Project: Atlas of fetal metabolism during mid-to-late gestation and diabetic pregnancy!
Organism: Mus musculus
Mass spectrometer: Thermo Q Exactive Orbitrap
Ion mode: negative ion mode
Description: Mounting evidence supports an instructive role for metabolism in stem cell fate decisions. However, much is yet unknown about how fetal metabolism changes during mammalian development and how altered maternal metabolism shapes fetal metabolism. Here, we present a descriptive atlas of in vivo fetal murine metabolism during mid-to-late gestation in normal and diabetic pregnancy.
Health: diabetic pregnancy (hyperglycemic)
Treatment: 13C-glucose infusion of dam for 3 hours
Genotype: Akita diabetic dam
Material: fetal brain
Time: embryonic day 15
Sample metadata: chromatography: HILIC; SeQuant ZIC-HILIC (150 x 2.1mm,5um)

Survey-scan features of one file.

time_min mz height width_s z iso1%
8.38 604.1253 4.1e4 13 - -
8.38 144.0044 3.9e4 49 - -
8.38 313.0018 3.8e4 31 - -
8.38 163.0331 3.8e4 16 - -
8.38 469.0712 3.3e4 13 - -
8.38 390.9784 3.3e4 19 - -
8.38 355.0492 3.1e4 15 - -
8.38 292.0080 3.1e4 13 - -
8.38 129.0013 2.6e4 31 - -
8.38 254.0320 2.6e4 28 - -
8.38 213.0762 2.3e4 56 - -
8.38 208.9951 2.3e4 15 - -
8.38 86.0229 2.2e4 53 - -
8.38 147.0338 2.1e4 22 - -
8.43 514.0276 2.5e5 13 - -
8.43 151.4942 2.5e5 25 2 26
8.43 248.0391 1.4e5 28 - -
8.43 443.0430 1.1e5 13 - -
8.43 393.0917 1.0e5 19 - -
8.43 229.0810 9.3e4 22 - -
8.43 209.9924 7.8e4 22 - -
8.43 470.0334 7.5e4 16 - -
8.43 362.0289 6.4e4 22 - -
8.43 119.0233 5.6e4 9 - -
8.43 333.0204 5.5e4 13 - -
8.43 515.0513 5.4e4 16 - -
8.43 289.9928 5.3e4 12 - -
8.43 421.1130 4.9e4 16 - -
8.43 288.0036 4.6e4 19 - -
8.43 203.0287 4.3e4 19 - -
8.43 188.0179 4.2e4 19 - -
8.43 380.0029 3.9e4 13 - -
8.43 183.0278 3.2e4 31 - -
8.43 271.9979 3.0e4 16 - -
8.43 425.0237 2.9e4 13 - -
8.43 315.0480 2.6e4 16 - -
8.43 152.4921 2.4e4 19 - -
8.48 817.1046 2.4e5 12 1 28
8.48 126.0011 2.3e5 22 - -
8.48 130.0601 2.1e5 19 - -
8.48 171.0390 2.1e5 19 - -
8.48 211.0236 1.4e5 19 - -
8.48 279.0337 9.0e4 19 - -
8.48 189.0495 8.7e4 22 - -
8.48 628.0514 7.8e4 19 - -
8.48 508.0570 7.8e4 16 - -
8.48 464.0449 7.6e4 22 - -
8.48 606.1204 7.5e4 16 - -
8.48 612.0893 7.3e4 16 - -
8.48 606.1104 6.4e4 16 - -
8.48 534.0602 6.4e4 16 - -
8.48 839.0857 5.1e4 12 - -
8.48 116.0333 4.9e4 38 - -
8.48 371.0439 4.9e4 16 - -
8.48 509.0558 4.8e4 16 - -
8.48 533.0621 4.7e4 13 - -
8.48 240.0037 4.3e4 19 - -
8.48 207.0493 3.8e4 19 - -
8.48 242.0414 2.5e4 28 - -
8.48 151.5187 2.1e4 13 - -
8.53 166.0124 1.9e5 29 - -
8.53 637.0534 1.9e5 13 - -
8.53 168.9887 1.5e5 19 - -
8.53 562.0792 1.4e5 13 - -
8.53 253.0480 1.4e5 32 - -
8.53 361.0150 1.3e5 16 - -
8.53 379.0255 1.0e5 16 - -
8.53 465.9977 9.6e4 19 - -
8.53 182.9535 7.5e4 35 - -
8.53 122.0227 5.8e4 32 - -
8.53 353.0336 5.8e4 16 - -
8.53 290.9655 3.9e4 25 - -
8.53 117.0313 3.6e4 16 - -
8.53 448.0010 3.5e4 16 - -
8.53 306.0640 2.9e4 13 - -
8.53 164.0171 2.8e4 16 - -
8.53 503.9954 2.4e4 13 - -
8.53 117.0537 2.0e4 35 - -
8.59 243.0255 2.4e5 19 - -
8.59 139.9892 1.5e5 25 - -
8.59 115.0484 1.1e5 28 - -
8.59 73.0277 9.1e4 32 - -
8.59 373.0266 8.4e4 16 - -
8.59 404.0568 8.3e4 16 - -
8.59 149.0345 7.7e4 19 - -
8.59 202.0700 7.2e4 31 - -
8.59 90.0258 7.0e4 35 - -
8.59 514.0450 6.2e4 13 - -
8.59 444.0121 5.6e4 16 - -
8.59 400.0525 5.5e4 19 - -
8.59 260.9914 4.3e4 16 - -
8.59 147.0081 4.0e4 34 - -
8.59 192.0117 3.9e4 35 - -
8.59 769.0689 3.1e4 13 - -
8.59 91.0292 2.8e4 50 - -
8.59 145.1213 2.5e4 53 - -
8.64 492.0628 2.3e5 16 - -
8.64 398.1273 1.3e5 22 1 17
8.64 193.0259 8.6e4 28 - -
8.64 94.9911 3.1e4 28 - -
8.64 182.9772 2.9e4 22 - -
8.64 279.0528 2.7e4 16 - -
8.64 156.1008 2.4e4 53 - -
8.64 156.0646 2.0e4 35 - -
8.64 247.0632 1.9e4 31 - -
8.64 134.9591 1.7e4 25 - -
8.64 241.2154 1.6e4 31 - -
8.69 140.0147 2.3e5 10 - -
8.69 219.9760 1.8e5 32 - -
8.69 140.0320 1.1e5 13 - -
8.69 140.0167 1.0e5 22 - -
8.69 633.0809 9.1e4 13 - -
8.69 233.0759 9.0e4 25 - -
8.69 774.0990 7.9e4 13 - -
8.69 260.0868 7.5e4 31 - -
8.69 467.0872 7.3e4 16 - -
8.69 567.0366 7.1e4 19 - -
8.69 708.0553 6.9e4 16 - -
8.69 323.0753 6.7e4 22 - -
8.69 233.0395 6.4e4 22 - -
8.69 915.1182 6.3e4 13 - -
8.69 140.0013 5.9e4 25 - -
8.69 139.9964 5.4e4 16 - -
8.69 301.0654 5.0e4 19 - -
8.69 108.0105 5.0e4 22 - -
8.69 276.0815 4.6e4 19 - -
8.69 139.9856 4.5e4 13 - -
8.69 331.0346 3.6e4 16 - -
8.69 849.0730 3.4e4 16 - -
8.69 539.1450 3.3e4 16 - -
8.69 294.0808 3.2e4 13 - -
8.69 95.9595 2.3e4 13 - -
8.69 381.2000 1.5e4 19 - -
8.74 140.0153 2.4e5 22 - -
8.74 161.9916 2.4e5 19 - -
8.74 167.9951 2.3e5 22 - -
8.74 704.0828 2.3e5 16 - -
8.74 141.0067 2.0e5 22 - -
8.74 845.1010 2.0e5 13 - -
8.74 563.0643 1.9e5 19 - -
8.74 139.9653 1.4e5 13 - -
8.74 140.0211 1.3e5 19 - -
8.74 139.9983 1.2e5 12 - -
8.74 140.0028 1.2e5 22 - -
8.74 986.1193 9.2e4 13 - -
8.74 295.0790 8.3e4 19 - -
8.74 140.0528 7.0e4 22 - -
8.74 180.0020 6.3e4 22 - -
8.74 223.9920 5.9e4 25 - -
8.74 234.0599 5.7e4 29 - -
8.74 240.0163 5.5e4 32 - -
8.74 140.0184 5.4e4 22 - -
8.74 448.1095 5.1e4 35 - -
8.74 282.0259 4.0e4 13 - -
8.74 195.9672 4.0e4 22 - -
8.74 448.1666 3.9e4 13 - -
8.74 265.0372 3.9e4 19 - -
8.74 172.0230 3.5e4 35 - -
8.74 182.8964 3.4e4 44 - -
8.74 276.0340 3.2e4 25 - -
8.74 308.1522 3.2e4 22 - -
8.74 464.0023 3.0e4 13 - -
8.74 317.1440 2.9e4 13 - -
8.74 184.0343 2.7e4 12 - -
8.74 78.9648 2.5e4 28 - -
8.74 159.0643 2.3e4 47 - -
8.74 318.9754 2.2e4 13 - -
8.74 173.0433 2.0e4 13 - -
8.74 185.1526 1.9e4 32 - -
8.80 139.9930 2.5e5 16 - -
8.80 444.0284 2.4e5 16 - -
8.80 118.0489 2.3e5 25 - -
8.80 163.0227 2.1e5 32 - -
8.80 219.0601 1.6e5 16 - -
8.80 347.0371 1.5e5 19 - -
8.80 351.0968 1.3e5 22 - -
8.80 246.0236 1.2e5 41 - -
8.80 340.9949 1.2e5 16 - -
8.80 407.1041 1.2e5 16 - -
8.80 585.0475 9.8e4 16 - -
8.80 303.0923 7.9e4 16 - -
8.80 230.0286 7.8e4 25 - -
8.80 726.0652 6.6e4 16 - -
8.80 140.0245 5.4e4 19 - -
8.80 201.0496 4.8e4 16 - -
8.80 226.0448 3.7e4 12 - -
8.80 231.0254 3.0e4 12 - -
8.80 492.1147 2.5e4 13 - -
8.80 179.9896 2.2e4 19 - -
8.80 313.1687 1.7e4 16 - -
8.85 266.0862 2.6e5 19 1 10
8.85 221.0580 1.7e5 22 - -
8.85 217.9869 1.4e5 22 - -
8.85 182.9535 8.3e4 35 - -
8.85 212.0213 6.1e4 25 - -
8.85 140.0336 6.1e4 19 - -
8.85 274.1389 5.6e4 22 - -
8.85 172.9559 3.7e4 50 - -
8.85 295.9641 3.7e4 16 - -
8.85 182.9475 3.4e4 38 - -
8.85 220.0441 3.2e4 32 - -
8.85 204.0857 2.8e4 22 - -
8.85 182.9291 2.8e4 41 - -
8.90 379.0048 2.0e5 12 - -
8.90 400.9867 1.4e5 12 - -
8.90 294.0445 1.3e5 38 - -
8.90 297.9532 1.2e5 16 - -
8.90 248.0756 8.2e4 25 - -
8.90 246.0711 8.0e4 22 - -
8.90 302.0624 7.8e4 22 - -
8.90 281.9344 5.6e4 16 - -
8.90 194.9948 4.4e4 19 - -
8.90 138.0177 4.4e4 54 - -
8.90 182.0073 3.4e4 25 - -
8.90 112.4958 3.3e4 32 - -
8.90 176.0544 2.7e4 32 - -
8.90 184.9877 2.5e4 35 - -
8.96 145.0597 2.5e5 19 - -
8.96 322.0421 2.4e5 19 - -
8.96 229.0098 1.9e5 25 1 14
8.96 259.9687 1.6e5 22 - -
8.96 103.0017 1.3e5 22 - -
8.96 203.0652 1.2e5 22 - -
8.96 364.0628 8.4e4 13 - -
8.96 400.0386 7.4e4 22 - -
8.96 342.0545 7.3e4 19 - -
8.96 476.9811 7.1e4 16 - -
8.96 498.9634 6.9e4 13 - -
8.96 173.0545 5.6e4 16 - -
8.96 503.1579 3.7e4 25 - -
8.96 314.0748 3.3e4 60 - -
9.01 387.1146 2.6e5 22 1 15
9.01 170.9948 2.1e5 35 - -
9.01 357.9448 1.9e5 22 - -
9.01 307.0050 1.8e5 19 - -
9.01 288.9946 1.7e5 19 - -
9.01 96.9582 1.4e5 19 - -
9.01 210.0057 1.1e5 19 - -
9.01 433.9392 1.1e5 19 - -
9.01 395.9976 1.1e5 19 - -
9.01 326.9863 1.1e5 16 - -
9.01 287.9928 1.0e5 22 - -
9.01 335.0710 9.7e4 19 - -
9.01 380.9981 9.4e4 13 - -
9.01 252.9224 8.7e4 19 - -
9.01 252.0371 8.1e4 22 - -
9.01 291.0101 7.7e4 13 - -
9.01 254.0321 5.7e4 13 - -
9.01 440.0308 5.3e4 19 - -
9.01 431.0340 4.8e4 16 - -
9.01 263.0865 4.0e4 13 - -
9.01 311.1664 3.7e4 44 - -
9.01 325.1818 3.6e4 35 - -
9.01 379.9266 3.0e4 19 - -
9.01 317.0255 2.8e4 25 - -
9.06 133.0056 2.3e5 19 - -
9.06 265.0410 2.0e5 25 - -
9.06 782.1387 2.0e5 25 1 29
9.06 179.0287 1.8e5 19 - -
9.06 560.1359 1.6e5 16 - -
9.06 133.0011 1.6e5 16 - -
9.06 133.0531 1.4e5 16 - -
9.06 253.9956 1.4e5 25 - -
9.06 122.9049 1.4e5 22 - -
9.06 355.0077 1.4e5 19 - -
9.06 313.0325 1.2e5 31 - -
9.06 270.0270 1.2e5 47 - -
9.06 261.0361 1.1e5 16 - -
9.06 314.8779 1.1e5 16 - -
9.06 366.1060 1.1e5 16 - -
9.06 158.9232 1.1e5 16 - -
9.06 98.9719 1.0e5 29 - -
9.06 455.9212 9.8e4 19 - -
9.06 179.0606 9.8e4 19 - -
9.06 272.9219 9.3e4 16 - -
9.06 336.8684 8.8e4 16 - -
9.06 397.0763 8.4e4 19 - -
9.06 398.9520 8.0e4 13 - -
9.06 178.9381 6.8e4 13 - -
9.06 362.9936 6.3e4 19 - -
9.06 523.9944 6.0e4 19 - -
9.06 139.0049 5.8e4 22 - -
9.06 179.0438 5.4e4 19 - -
9.06 531.9151 5.3e4 16 - -
9.06 141.0171 5.2e4 28 - -
9.06 320.9782 4.3e4 13 - -
9.06 234.9117 3.9e4 16 - -
9.06 235.0115 3.8e4 25 - -
9.06 318.9857 3.8e4 28 - -
9.06 175.9445 3.7e4 13 - -
9.06 394.8431 3.4e4 13 - -
9.06 400.9440 3.4e4 16 - -
9.06 405.1245 3.2e4 13 - -
9.06 182.9443 3.1e4 54 - -
9.06 268.9815 3.0e4 13 - -
9.11 216.9263 2.6e5 25 - -
9.11 196.9486 2.5e5 16 - -
9.11 222.0599 2.4e5 19 - -
9.11 236.9007 2.4e5 16 - -
9.11 238.9749 2.2e5 16 - -
9.11 454.9728 2.2e5 19 - -
9.11 390.8974 2.0e5 16 - -
9.11 316.9516 2.0e5 19 - -
9.11 360.0067 1.8e5 19 1 34
9.11 274.0234 1.6e5 16 - -
9.11 96.9571 1.4e5 22 - -
9.11 352.8874 1.4e5 19 - -
9.11 96.9778 1.3e5 22 - -
9.11 201.0359 1.3e5 22 - -
9.11 284.0198 1.2e5 16 - -
9.11 365.0501 1.2e5 19 - -
9.11 543.0256 1.2e5 19 - -
9.11 396.9886 1.2e5 22 - -
9.11 408.0089 1.0e5 16 - -
9.11 263.0356 1.0e5 25 - -
9.11 132.9901 9.9e4 19 - -
9.11 294.9253 9.5e4 13 - -
9.11 416.9629 9.3e4 19 - -
9.11 96.9644 9.1e4 16 - -
9.11 196.8926 7.0e4 16 - -
9.11 255.9106 6.8e4 16 - -
9.11 274.9790 6.4e4 16 - -
9.11 125.0223 6.1e4 22 - -
9.11 439.0819 6.0e4 19 - -
9.11 251.0389 6.0e4 19 - -
9.11 315.9556 5.8e4 16 - -
9.11 662.9841 5.6e4 13 - -
9.11 182.9948 5.5e4 25 - -
9.11 336.9971 5.4e4 19 - -
9.11 225.0596 5.4e4 22 - -
9.11 401.0267 5.1e4 13 - -
9.11 335.0989 5.0e4 16 - -
9.11 232.9775 4.3e4 19 - -
9.11 295.0218 4.2e4 31 - -
9.11 553.8968 4.1e4 13 - -
9.11 406.0308 3.9e4 16 - -
9.11 390.5654 3.6e4 22 - -
9.11 137.9384 3.3e4 44 - -
9.16 299.0127 2.5e5 25 - -
9.16 84.0072 2.2e5 600 - -
9.16 412.8791 1.8e5 19 - -
9.16 390.0170 1.3e5 16 - -
9.16 308.0550 1.3e5 32 - -
9.16 250.0548 1.2e5 16 - -
9.16 308.9897 9.1e4 13 - -
9.16 391.0203 8.8e4 13 - -
9.16 519.0480 7.3e4 16 - -
9.16 336.8847 7.2e4 19 - -
9.16 198.9157 6.3e4 22 - -
9.16 72.9913 6.0e4 28 - -
9.16 414.8426 5.9e4 13 - -
9.16 276.9688 5.8e4 13 - -
9.16 512.8184 5.3e4 19 - -
9.16 239.0752 5.2e4 19 - -
9.16 272.0426 5.1e4 16 - -
9.16 236.9858 4.7e4 22 - -
9.16 179.0871 4.6e4 13 - -
9.16 252.9710 4.3e4 16 - -
9.16 179.0717 4.2e4 16 - -
9.16 244.0114 4.0e4 16 - -
9.16 137.0229 4.0e4 16 - -
9.16 245.0259 3.5e4 13 - -
9.16 313.9579 3.3e4 38 - -
9.16 325.0391 3.1e4 13 - -
9.16 317.0154 2.9e4 38 - -
9.16 373.0527 2.3e4 13 - -
9.22 266.9657 2.4e5 16 - -
9.22 293.0443 1.7e5 19 - -
9.22 316.0210 1.4e5 41 - -
9.22 394.0644 1.3e5 16 - -
9.22 171.9986 1.1e5 13 - -
9.22 467.0408 1.1e5 19 - -
9.22 484.9829 1.1e5 16 - -
9.22 226.0006 9.4e4 28 - -
9.22 417.0174 8.5e4 13 - -
9.22 480.9786 8.1e4 22 - -
9.22 132.9707 7.8e4 29 - -
9.22 476.9544 6.2e4 16 - -
9.22 378.9784 5.9e4 22 - -
9.22 115.0149 5.2e4 19 - -
9.22 308.0964 4.1e4 13 - -
9.22 154.9941 4.0e4 16 - -
9.22 393.0411 3.7e4 16 - -
9.22 506.9641 3.6e4 13 - -
9.22 408.9886 3.3e4 13 - -
9.27 304.9892 2.5e5 19 - -
9.27 242.0320 2.0e5 22 - -
9.27 243.9844 1.9e5 13 - -
9.27 74.0229 1.4e5 19 - -
9.27 497.0509 1.4e5 13 - -
9.27 461.0322 1.2e5 16 - -
9.27 135.0440 7.6e4 16 - -
9.27 328.9348 3.9e4 16 - -
9.27 166.0206 3.4e4 38 - -
9.27 426.9104 2.9e4 12 - -
9.32 415.0333 2.6e5 16 1 16
9.32 79.9551 2.2e5 12 - -
9.32 535.0328 8.9e4 16 - -
9.32 348.0228 8.7e4 22 - -
9.32 118.9495 6.7e4 41 - -
